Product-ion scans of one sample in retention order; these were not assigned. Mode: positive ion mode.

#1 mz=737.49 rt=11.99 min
big peaks (over 30%): 226.63 362.40
mid-size peaks (10 to 30%): 734.59 737.49 243.59 431.70 734.55 431.30 450.68 264.89 288.70 110.96 307.87 676.52 734.91 735.50 158.74 693.65 737.57 640.21 694.50 161.78

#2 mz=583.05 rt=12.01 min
big peaks (over 30%): 226.63 582.71 243.59 310.86 580.49 253.61 192.80 158.74
mid-size peaks (10 to 30%): 74.18 110.96 296.80 311.85 448.66 132.80 282.86 533.49 208.43 227.63 90.86 282.40 338.69 100.43

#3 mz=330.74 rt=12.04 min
big peaks (over 30%): 330.74 92.82
mid-size peaks (10 to 30%): 174.86 328.73 152.77 134.81 260.73 277.24
small peaks (up to 10%): 262.75

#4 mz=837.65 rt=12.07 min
big peaks (over 30%): 430.30 362.41 226.63 566.08 183.81 832.42
mid-size peaks (10 to 30%): 833.43 431.31 432.30 498.19 434.30 158.74 834.44 834.52 834.56 837.55 216.62 262.81 396.66 364.43 760.92 269.71

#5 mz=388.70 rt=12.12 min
big peaks (over 30%): 388.70 295.91
mid-size peaks (10 to 30%): 122.91 161.83 344.75 176.13 270.75 328.67 270.80 330.73 350.52 163.86 221.54 386.68 215.79 184.71 212.82 275.40 372.66 289.69 133.77 385.77

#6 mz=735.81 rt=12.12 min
big peaks (over 30%): 226.63 362.41 701.87 232.90 430.30 501.64
mid-size peaks (10 to 30%): 732.41 158.74 104.92 183.81 295.52 326.82 143.39 375.71 425.75 698.66 732.53 735.48 129.97 712.79 735.76 338.80

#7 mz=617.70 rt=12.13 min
big peaks (over 30%): 337.86 617.76 617.70 451.50 158.74 328.77 614.68 614.29 615.64 162.87 244.84 336.74 483.66 501.71 290.87 453.57 311.89 392.62 528.71 107.81 122.87 464.22

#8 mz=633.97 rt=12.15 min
big peaks (over 30%): 226.63
mid-size peaks (10 to 30%): 158.74 227.63 362.41
small peaks (up to 10%): 630.67 430.30 373.70 566.54 71.24 608.22 150.46 178.86 568.49 198.87 232.75 364.69 128.04 619.17 94.61 276.81 396.60 482.22

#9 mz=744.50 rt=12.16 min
big peaks (over 30%): 744.49 740.52 226.63 270.59 183.81 335.19 697.52 742.60 242.59 366.79
mid-size peaks (10 to 30%): 106.63 200.67 227.64 288.74 148.92 544.62 740.65 220.83 364.79 367.61 739.47 250.67

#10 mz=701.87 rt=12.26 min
big peaks (over 30%): 226.63
mid-size peaks (10 to 30%): 362.41 294.52 698.68 697.61
small peaks (up to 10%): 57.37 430.30 174.75 57.63 90.85 139.64 436.24 183.81 386.77 123.77 227.63 212.85 158.74 94.84 203.93 236.81 53.26

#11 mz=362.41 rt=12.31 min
big peaks (over 30%): 158.74 226.62 62.44 232.73 159.74 144.28 107.93 245.76 294.60 106.94 179.73 251.76 103.85 362.66 359.81 219.54 302.72
mid-size peaks (10 to 30%): 360.71 274.72 332.63
small peaks (up to 10%): 132.80

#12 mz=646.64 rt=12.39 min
big peaks (over 30%): 646.64 642.66 226.63 152.95 340.85 643.69 646.47
mid-size peaks (10 to 30%): 485.30 338.85 577.43 158.74 575.76 530.06 612.04 47.95 644.62 371.66 503.71 560.75 311.89 624.24 644.53

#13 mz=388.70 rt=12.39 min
big peaks (over 30%): 388.70 388.66 82.80 149.92
mid-size peaks (10 to 30%): 319.78 284.21 236.76 254.76 164.82 330.72 274.74 184.72 174.79 320.67 385.70 188.71 388.81
small peaks (up to 10%): 197.22 241.50 92.47 136.86 78.06

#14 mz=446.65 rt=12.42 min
big peaks (over 30%): 446.65
mid-size peaks (10 to 30%): 444.65 444.73 446.59 446.72 177.76 444.62 107.81 180.67 350.71 97.30 348.63 366.15 178.73 230.88 358.78 370.66 106.80 138.88 258.65 330.72 443.70

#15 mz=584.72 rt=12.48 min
big peaks (over 30%): 584.72 310.85 582.55 158.74 226.63
mid-size peaks (10 to 30%): 584.61 110.92 584.64 582.71 107.81 512.61 582.03 282.88 124.38 311.85 526.60 292.74 200.66 582.64 50.09 242.58 358.37

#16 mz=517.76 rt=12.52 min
big peaks (over 30%): 517.75 514.67 265.87 244.72 380.74 185.56 278.72 517.60 320.81 276.78 405.73 515.60 517.48 310.53 348.81 514.71 248.83 332.81 212.07 334.67 517.69 226.62

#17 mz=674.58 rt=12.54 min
big peaks (over 30%): 519.77 520.77 501.77 226.63 502.78 671.42 672.54 672.59 438.69
mid-size peaks (10 to 30%): 227.65 639.99 199.93 334.67 174.69 206.81 264.90 674.52 670.52 279.86 671.63 200.67 430.29

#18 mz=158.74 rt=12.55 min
big peaks (over 30%): 145.87 143.88 144.88 132.89
mid-size peaks (10 to 30%): 104.78

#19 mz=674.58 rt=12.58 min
big peaks (over 30%): 519.77 501.79 226.63 520.76 263.89 672.58 670.61 671.66 304.75 599.60 502.79 604.44 610.67 148.93 304.81 671.52
mid-size peaks (10 to 30%): 192.82 276.78 420.29 277.74 155.82 264.89

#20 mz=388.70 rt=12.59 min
big peaks (over 30%): 388.69 376.31 386.67 276.75 372.70 386.63 97.09 284.74 286.82 110.89 122.94 226.76 176.83 178.73
mid-size peaks (10 to 30%): 388.74 45.50 288.84 272.78 321.45 328.73 262.75 388.84

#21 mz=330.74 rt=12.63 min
big peaks (over 30%): 62.77 330.91 239.93 328.73 72.09 330.73 311.12 268.88 309.52 228.78 122.90 264.76
mid-size peaks (10 to 30%): 330.77 331.01

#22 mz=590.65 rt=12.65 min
big peaks (over 30%): 590.66
mid-size peaks (10 to 30%): 313.83 532.62 588.50 250.85 588.65 396.13 158.74 341.48 200.69 368.29 181.69 316.76 402.10 292.76 386.63 458.80 417.75 466.17 587.69 200.66 306.63

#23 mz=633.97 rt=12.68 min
big peaks (over 30%): 226.63
mid-size peaks (10 to 30%): 158.74 362.41
small peaks (up to 10%): 563.56 630.55 70.68 276.53 121.94 157.77 204.50 228.54 397.67 206.79 430.30 195.89 217.65 362.44 117.74 161.78 230.86 83.73 206.95

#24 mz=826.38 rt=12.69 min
big peaks (over 30%): 758.50 759.50
mid-size peaks (10 to 30%): 822.47 296.67 824.04 352.39 362.40 824.52 206.26 226.63 577.50 278.69 822.59 823.59 648.31 221.79 129.98 480.65 822.38 45.91 150.76 821.38

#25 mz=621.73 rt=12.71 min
big peaks (over 30%): 621.73 226.63 158.74 618.54 106.93 618.48 334.73 560.02 190.80 312.47 574.56 263.74 358.68 164.85 620.01 280.60 352.38 619.53 216.32 503.72 192.93 488.63

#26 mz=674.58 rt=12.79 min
big peaks (over 30%): 519.71 672.50 263.86 520.72 670.61 674.56 226.60 670.51 672.58
mid-size peaks (10 to 30%): 430.25 366.35 674.39 502.73 333.45 501.72 246.72 227.60 472.53 330.80 279.83 441.61 133.77

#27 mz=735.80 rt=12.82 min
big peaks (over 30%): 270.64 226.58 252.66 362.33 430.20
mid-size peaks (10 to 30%): 494.52 382.58 464.45 460.58 732.34 271.63 383.58 702.72 731.84 733.33 156.86 449.58 481.55 243.56 473.21 165.67 196.86

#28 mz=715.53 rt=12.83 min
big peaks (over 30%): 226.58 623.80 439.23 324.74 326.74 325.75 711.45 409.09 192.77 713.45 255.80 362.34 644.41 426.61 148.89 250.83 306.79 543.74 575.59 198.63 654.54 110.93

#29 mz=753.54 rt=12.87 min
big peaks (over 30%): 252.71 253.71 226.63 270.70 364.79 695.49 751.46 751.42 132.10 125.52 160.56 682.47 388.67
mid-size peaks (10 to 30%): 171.81 268.88 362.44 750.76 708.37 440.23 596.64 620.58 193.81

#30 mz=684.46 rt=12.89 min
big peaks (over 30%): 684.39
mid-size peaks (10 to 30%): 684.55 684.50 682.60 226.61 464.51 672.39 164.80 278.55 379.68
small peaks (up to 10%): 600.17 684.72 158.72 506.37 681.72 344.65 311.85 400.57 328.73 362.36 344.45 540.92

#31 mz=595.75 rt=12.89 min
big peaks (over 30%): 595.68 311.85
mid-size peaks (10 to 30%): 226.60 310.82 312.85 190.73 537.55
small peaks (up to 10%): 301.68 387.41 224.20 463.37 334.67 320.46 511.11 547.50 584.92 595.55 86.38 313.86 218.59 221.30 288.54

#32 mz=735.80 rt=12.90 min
big peaks (over 30%): 226.60 430.25 252.68 498.14 294.48 270.66
mid-size peaks (10 to 30%): 464.48 728.75 530.05 392.69 731.86 178.76 140.97 420.59 262.72 328.73 398.60 265.55 702.82 732.51 281.67 566.02

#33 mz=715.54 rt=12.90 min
big peaks (over 30%): 324.78 226.61 242.55 712.55 338.76 158.72 377.70 712.47 646.60 153.93 358.68 532.52 183.79 468.50 556.68 250.85 378.46 415.65 94.94 288.52 358.74 376.58

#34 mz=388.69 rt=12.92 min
big peaks (over 30%): 388.65 162.39 295.88 162.57 300.71
mid-size peaks (10 to 30%): 234.77 248.76 204.78 244.46 301.78 162.61 388.70 209.81 273.94 303.25 333.16 176.83 322.65 330.72 340.66 227.96 386.65

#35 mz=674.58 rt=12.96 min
big peaks (over 30%): 519.67 226.59 674.46 520.67 672.46 501.69 270.54 671.33 672.46 672.51 158.71
mid-size peaks (10 to 30%): 671.50 446.46 152.80 521.66 670.51 565.53 642.38 279.82 670.60 119.17 199.69

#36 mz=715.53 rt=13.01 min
big peaks (over 30%): 226.60 324.77 325.78 377.69 338.77 120.91 158.72 712.65
mid-size peaks (10 to 30%): 697.45 404.64 378.32 136.92 202.84 391.69 366.66 624.42 711.63 134.85 625.64 356.60 181.72 243.57

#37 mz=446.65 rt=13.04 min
big peaks (over 30%): 446.57 444.64
mid-size peaks (10 to 30%): 331.65 258.60 348.39 264.72 294.71 178.68 308.75 445.07 90.83 185.85 236.70 206.80 226.58 391.64 446.65 71.26 188.33 384.66 321.49 443.65

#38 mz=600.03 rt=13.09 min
big peaks (over 30%): 226.59 362.35 596.66 430.24 595.65
mid-size peaks (10 to 30%): 597.62 475.67 220.34 330.67 596.44 212.67 158.71 310.81 464.58 596.38 548.36 78.19 291.45 441.47 599.68 464.48 597.65

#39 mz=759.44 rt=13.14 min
big peaks (over 30%): 226.59 759.32 430.24 362.35 183.78 158.71 184.78 352.34 420.22 754.30
mid-size peaks (10 to 30%): 633.02 359.23 488.11 141.67 177.51 467.59 503.31 294.47 356.59 273.83 756.37 92.98

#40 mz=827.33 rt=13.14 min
big peaks (over 30%): 226.59 759.32 362.36 434.21 420.22
mid-size peaks (10 to 30%): 158.71 823.26 72.01 392.90 825.30 555.99 230.57 207.67 824.25 517.38 778.16 617.62 760.31 769.64 430.27 430.53 555.12

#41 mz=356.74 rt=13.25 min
big peaks (over 30%): 220.62 288.52 213.71 124.58 228.84 280.57 111.23 333.41 250.59 181.73 236.59 249.46 109.95 204.65 295.50 82.98 136.75 262.50
mid-size peaks (10 to 30%): 214.43 232.59 263.89 335.19

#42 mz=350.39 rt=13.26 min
big peaks (over 30%): 214.62 348.69 204.64 232.59 267.02 216.61 276.56 282.51 300.46 266.52 297.47 324.53 182.64 303.48 276.47 277.75
mid-size peaks (10 to 30%): 295.47 286.72 280.49 283.43 333.70 214.86

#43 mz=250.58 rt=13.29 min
big peaks (over 30%): 140.72 158.70 167.69 116.76 170.69
mid-size peaks (10 to 30%): 240.51 176.69 214.65 179.77 104.92 168.81 85.09 98.83 128.71 234.62 214.62 221.63 184.60 102.91 210.62 127.86 161.00

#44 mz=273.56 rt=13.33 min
big peaks (over 30%): 214.61 174.65
mid-size peaks (10 to 30%): 232.60 250.57 158.70 209.65 191.63 224.60 156.67 252.61 239.49 88.86 186.63 187.67 188.72 204.64 117.13 183.18 122.91 273.88 173.22 219.14

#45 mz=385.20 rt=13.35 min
big peaks (over 30%): 263.90 214.61 188.82 355.79 60.75 342.25 306.39 347.72 385.18 198.86 302.91 227.65 284.95 159.75 194.81 296.65 251.91 328.71 136.74 206.47 335.71 341.37

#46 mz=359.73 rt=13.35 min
big peaks (over 30%): 136.74 232.59 159.76 177.74 323.92 54.08 279.51 187.76 104.78 116.78 248.78 152.52 335.40 120.93 158.70 313.68 344.77 192.30 276.49 193.71 110.34 168.79

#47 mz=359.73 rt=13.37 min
big peaks (over 30%): 320.44 195.72 198.70 338.43 233.08 100.71 136.74 295.48 299.54 296.46 161.75 172.71 298.46 331.44 149.50 308.98 170.87 307.42 224.63 220.79 296.80 263.89

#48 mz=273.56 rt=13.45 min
big peaks (over 30%): 234.61 273.89 216.63 200.67 185.64 249.09 270.03 192.67
mid-size peaks (10 to 30%): 82.56 172.67 118.92 194.63 200.87 222.62 198.65 205.73 255.90 196.37 204.69 175.65 210.66 269.50

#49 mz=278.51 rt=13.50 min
big peaks (over 30%): 234.62 190.14 198.65 201.63 257.22 140.93 210.71 240.09 134.80 152.73 220.08 236.61
mid-size peaks (10 to 30%): 213.62 232.60 50.30 261.53 218.77 155.75 168.68 68.85 156.78 230.77

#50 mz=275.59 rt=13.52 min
big peaks (over 30%): 234.62 216.63 198.65 199.68
mid-size peaks (10 to 30%): 158.74 84.67 180.69 167.97 208.66 193.76 212.62 218.64 168.82 252.60 120.93 156.75 160.76 228.84 236.61 178.68 213.11 239.08

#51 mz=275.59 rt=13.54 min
big peaks (over 30%): 234.62 216.63 199.65 198.65 252.60 147.92
mid-size peaks (10 to 30%): 184.62 192.71 186.67 200.65 172.70 235.61 147.77 220.64 224.61 140.72 178.74 186.83 198.85 168.86
small peaks (up to 10%): 238.74

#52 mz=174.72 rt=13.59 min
big peaks (over 30%): 120.78 140.76 90.78 139.77 153.75 170.72 107.85 156.74 45.12 106.81 174.72 123.45 121.76 143.78
mid-size peaks (10 to 30%): 138.77

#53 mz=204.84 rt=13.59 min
big peaks (over 30%): 138.76 174.74 120.78 143.74 116.90 79.44 166.72 64.46 105.83 145.25 156.75 181.66 116.81 156.67 126.62
mid-size peaks (10 to 30%): 65.70

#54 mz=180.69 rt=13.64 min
big peaks (over 30%): 174.74 97.83 116.25 83.99 65.06 134.75 167.85 123.87 130.82 88.93 99.84 120.78 140.76 89.68 119.92 138.76 151.21 49.42 115.80 97.85 101.81
mid-size peaks (10 to 30%): 156.76

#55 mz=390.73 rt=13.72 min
big peaks (over 30%): 148.81 324.93 350.39 243.64 306.46 313.48 113.52 295.56 333.91 79.45 310.48 245.53 287.53 266.68 296.48 190.78 194.76 252.66 252.05 240.61 244.50 137.35

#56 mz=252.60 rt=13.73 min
big peaks (over 30%): 234.61 198.65 216.63
mid-size peaks (10 to 30%): 183.65 194.68 236.61 235.63 237.60 119.84 150.75 252.59 167.67 218.63 150.81 57.55 92.16 178.66 212.63 199.14 222.10
small peaks (up to 10%): 135.06 136.94

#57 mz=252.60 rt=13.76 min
big peaks (over 30%): 234.61 198.64 236.62 209.65 169.80 230.60 216.63 218.07 242.57 174.75 240.59 116.76 208.62 192.78 229.61 238.59 118.92
mid-size peaks (10 to 30%): 235.61 183.65 181.67 234.82 233.06

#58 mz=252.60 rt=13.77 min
big peaks (over 30%): 198.65 252.60 177.15 200.65 230.60 235.63 242.58 234.62 241.07 252.55 164.70 177.66 179.67 168.70 168.75 218.59 47.14 216.56
mid-size peaks (10 to 30%): 101.02 123.91
small peaks (up to 10%): 169.00 175.22

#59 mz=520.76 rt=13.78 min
big peaks (over 30%): 385.92 405.97 396.56 340.47 320.41 339.43 258.10 401.23 424.24 454.15 425.22 339.07 346.46 390.36 450.15 416.22 462.34 487.13 430.19 474.14
mid-size peaks (10 to 30%): 479.14 458.15

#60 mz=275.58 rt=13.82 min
big peaks (over 30%): 234.62 198.65 216.63
mid-size peaks (10 to 30%): 226.66 74.61 54.98 217.63 235.62 202.16 218.62 183.18 200.64 208.63 133.72 165.87 180.69 154.72 178.66 190.71 182.67 135.84 168.80

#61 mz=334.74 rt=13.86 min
big peaks (over 30%): 294.50 276.52 258.53 246.02 206.09 136.73 251.69 195.66 259.52 277.51 104.88 331.92 107.70 251.55 101.80 297.47 312.48 295.50 304.50 234.62
mid-size peaks (10 to 30%): 120.09 219.94

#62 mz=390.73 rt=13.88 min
big peaks (over 30%): 148.81 357.37 128.36 388.68 332.40 136.83 166.72 234.56 103.30 338.43 239.54 388.78 112.90 302.52 323.94 291.75 343.87 265.51 354.38 390.68 148.91 68.02

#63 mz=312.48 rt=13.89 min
big peaks (over 30%): 258.52 294.50 276.51 148.80 299.48 204.61 277.51 272.53 255.50 126.85 239.59 263.55 257.57 193.39 206.16 250.57 213.24 278.51 97.99 144.85 212.61 235.24

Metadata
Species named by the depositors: Bryozoans and Tunicates
MS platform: maXis
Study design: Benthic interaction samples (mostly bryozoans and tunicates) were collected from ARMS plates in Moorea.
Preparation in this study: Extracted with ethyl acetate and methanol; UPLC-MS/MS on a Bruker maXis qTOF.
This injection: setting: ARMS plates, Moorea, Pacific Ocean; extract: ethyl acetate and methanol; method: UPLC-MS/MS qTOF maXis
Title: Moorea Interactions 2014 UPLC-MS/MS qTOF Maxis
